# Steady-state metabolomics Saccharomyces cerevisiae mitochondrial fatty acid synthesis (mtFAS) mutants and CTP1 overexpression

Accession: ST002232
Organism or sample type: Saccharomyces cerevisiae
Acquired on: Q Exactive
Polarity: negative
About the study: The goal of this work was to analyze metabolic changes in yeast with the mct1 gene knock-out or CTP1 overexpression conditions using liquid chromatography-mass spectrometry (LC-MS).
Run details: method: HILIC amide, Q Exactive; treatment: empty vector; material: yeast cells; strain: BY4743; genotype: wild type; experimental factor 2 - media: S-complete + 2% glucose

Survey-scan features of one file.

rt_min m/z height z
7.91 111.020 5.3e6 -
7.93 326.124 1.2e7 1
7.93 292.140 1.1e7 -
7.93 365.135 7.1e6 1
7.93 267.146 6.4e6 1
7.95 399.096 1.1e7 1
7.95 383.122 7.3e6 1
7.98 203.083 8.7e6 -
7.98 119.050 4.4e6 -
7.98 292.140 2.5e7 1
7.98 164.072 2.4e7 1
7.98 202.109 2.3e7 -
7.98 326.124 1.1e7 1
7.98 111.020 1.0e7 1
7.98 236.093 8.9e6 1
7.98 117.075 8.5e6 -
7.98 116.929 8.1e6 -
7.98 101.025 5.9e6 1
7.98 267.146 5.5e6 1
7.98 196.073 4.7e6 -
7.98 187.072 4.3e6 1
8.01 111.020 7.8e6 -
8.01 196.062 6.3e6 1
8.01 164.072 2.5e7 1
8.01 399.096 1.0e7 -
8.01 326.124 7.9e6 -
8.01 203.083 7.5e6 -
8.01 236.093 5.9e6 1
8.03 111.020 7.1e6 1
8.03 101.025 5.8e6 -
8.04 116.929 5.3e6 -
8.05 187.073 7.2e6 -
8.05 355.136 5.6e6 1
8.05 267.146 7.3e6 1
8.05 131.091 6.1e6 -
8.07 175.061 2.4e7 -
8.09 111.020 4.7e6 -
8.14 101.025 2.9e7 1
8.14 196.073 2.5e7 1
8.14 392.065 2.4e7 1
8.14 214.109 2.1e7 -
8.14 399.099 1.9e7 1
8.14 172.098 1.9e7 1
8.14 226.109 1.3e7 1
8.14 232.119 1.2e7 -
8.14 113.061 1.2e7 -
8.14 161.046 1.2e7 -
8.14 135.030 1.0e7 -
8.14 305.045 9.1e6 1
8.14 190.054 9.0e6 1
8.14 116.929 9.0e6 -
8.14 144.067 5.9e6 -
8.14 157.051 5.7e6 -
8.14 85.066 5.5e6 -
8.14 278.981 5.4e6 -
8.14 131.072 5.3e6 -
8.14 180.073 5.2e6 -
8.14 134.895 4.7e6 -
8.14 326.124 4.7e6 -
8.14 355.136 4.7e6 -
8.15 642.206 4.6e6 1
8.15 650.200 4.6e6 1
8.17 91.030 6.5e6 -
8.17 83.025 5.5e6 -
8.17 132.057 4.3e6 -
8.17 113.061 5.3e6 -
8.18 113.025 2.3e7 -
8.18 172.098 1.8e7 -
8.18 196.073 1.7e7 -
8.18 638.199 1.7e7 1
8.18 71.014 1.6e7 -
8.18 399.099 1.5e7 -
8.18 296.135 1.3e7 1
8.18 164.072 1.2e7 -
8.18 119.035 1.1e7 -
8.18 135.030 1.1e7 -
8.18 360.130 1.0e7 -
8.18 143.035 8.4e6 -
8.18 85.030 7.7e6 -
8.18 181.071 7.5e6 -
8.18 435.198 7.5e6 -
8.18 353.102 7.2e6 1
8.18 282.065 6.1e6 1
8.18 87.009 5.8e6 -
8.18 248.077 5.0e6 -
8.18 339.069 4.7e6 1
8.18 233.078 4.6e6 -
8.18 365.135 4.6e6 1
8.18 429.199 6.2e6 1
8.19 215.033 8.9e6 -
8.22 157.052 5.0e6 -
8.22 107.037 4.7e6 -
8.22 134.036 4.3e6 -
8.22 392.065 7.0e6 -
8.22 278.981 6.3e6 -
8.23 215.033 2.9e7 1
8.23 119.035 2.6e7 1
8.23 161.046 2.4e7 1
8.23 85.030 1.8e7 -
8.23 143.035 1.7e7 1
8.23 232.119 1.6e7 1
8.23 116.929 1.5e7 -
8.23 296.135 1.2e7 1
8.23 135.030 8.3e6 -
8.23 131.035 7.5e6 -
8.23 95.014 7.1e6 -
8.23 73.029 6.2e6 -
8.23 72.993 4.5e6 -
8.23 181.072 9.4e6 -
8.25 585.288 2.8e7 1
8.25 214.109 2.1e7 1
8.25 172.098 2.1e7 1
8.25 164.072 1.6e7 1
8.25 219.099 1.5e7 1
8.25 226.109 1.2e7 1
8.25 262.075 1.0e7 -
8.25 274.130 1.0e7 1
8.25 158.082 9.2e6 1
8.25 360.130 8.5e6 -
8.25 278.124 8.3e6 -
8.25 399.100 7.9e6 1
8.25 241.012 7.5e6 -
8.25 367.105 6.4e6 1
8.25 603.244 6.4e6 -
8.25 253.131 6.3e6 1
8.25 342.119 5.5e6 1
8.25 190.055 5.3e6 -
8.25 232.065 5.1e6 -
8.25 353.102 4.8e6 1
8.25 188.093 4.5e6 -
8.25 480.189 4.4e6 -
8.25 326.124 4.4e6 -
8.25 435.198 4.4e6 1
8.25 175.072 4.4e6 -
8.25 638.199 2.1e7 1
8.25 656.156 7.2e6 1
8.26 83.025 4.9e6 -
8.27 164.072 2.9e7 1
8.27 585.288 2.7e7 -
8.27 262.075 2.4e7 1
8.27 116.929 2.3e7 -
8.27 367.105 2.3e7 -
8.27 232.119 2.1e7 1
8.27 274.129 1.6e7 1
8.27 241.012 1.6e7 -
8.27 226.108 1.6e7 -
8.27 399.099 1.5e7 -
8.27 638.199 1.4e7 -
8.27 603.244 1.2e7 -
8.27 278.981 1.1e7 -
8.27 278.124 1.1e7 -
8.27 190.054 1.1e7 -
8.27 128.036 1.0e7 -
8.27 232.065 1.0e7 -
8.27 435.198 9.6e6 -
8.27 342.119 8.8e6 -
8.27 326.124 8.3e6 -
8.27 250.075 7.4e6 -
8.27 244.065 7.3e6 -
8.27 215.033 6.8e6 -
8.27 366.109 6.0e6 -
8.27 262.039 6.0e6 -
8.27 274.104 5.8e6 -
8.27 377.156 5.8e6 -
8.27 131.046 5.6e6 -
8.27 222.077 5.3e6 -
8.27 406.183 4.7e6 -
8.29 215.033 2.0e7 -
8.29 217.030 6.8e6 -
8.29 72.993 5.7e6 -
8.30 164.072 2.2e7 -
8.30 116.929 2.1e7 -
8.30 172.098 1.7e7 -
8.30 129.050 1.2e7 -
8.30 173.039 1.2e7 -
8.31 217.030 1.4e7 -
8.31 360.130 1.2e7 -
8.31 353.102 7.6e6 -
8.31 135.030 6.6e6 -
8.31 180.060 5.4e6 1
8.31 83.014 5.3e6 -
8.32 83.025 4.5e6 -
8.33 195.051 1.7e7 -
8.33 72.993 1.1e7 -
8.33 175.025 9.0e6 -
8.33 163.025 8.0e6 -
8.33 103.004 7.8e6 -
8.33 191.020 7.0e6 -
8.33 105.020 6.1e6 -
8.33 145.014 5.7e6 -
8.33 147.030 4.9e6 -
8.34 253.131 2.8e7 1
8.34 173.093 1.9e7 1
8.34 294.119 4.9e6 -
8.34 116.929 2.7e7 -
8.34 95.014 1.7e7 -
8.34 217.030 1.6e7 -
8.34 211.001 6.1e6 -
8.34 236.093 5.5e6 -
8.34 202.114 5.1e6 -
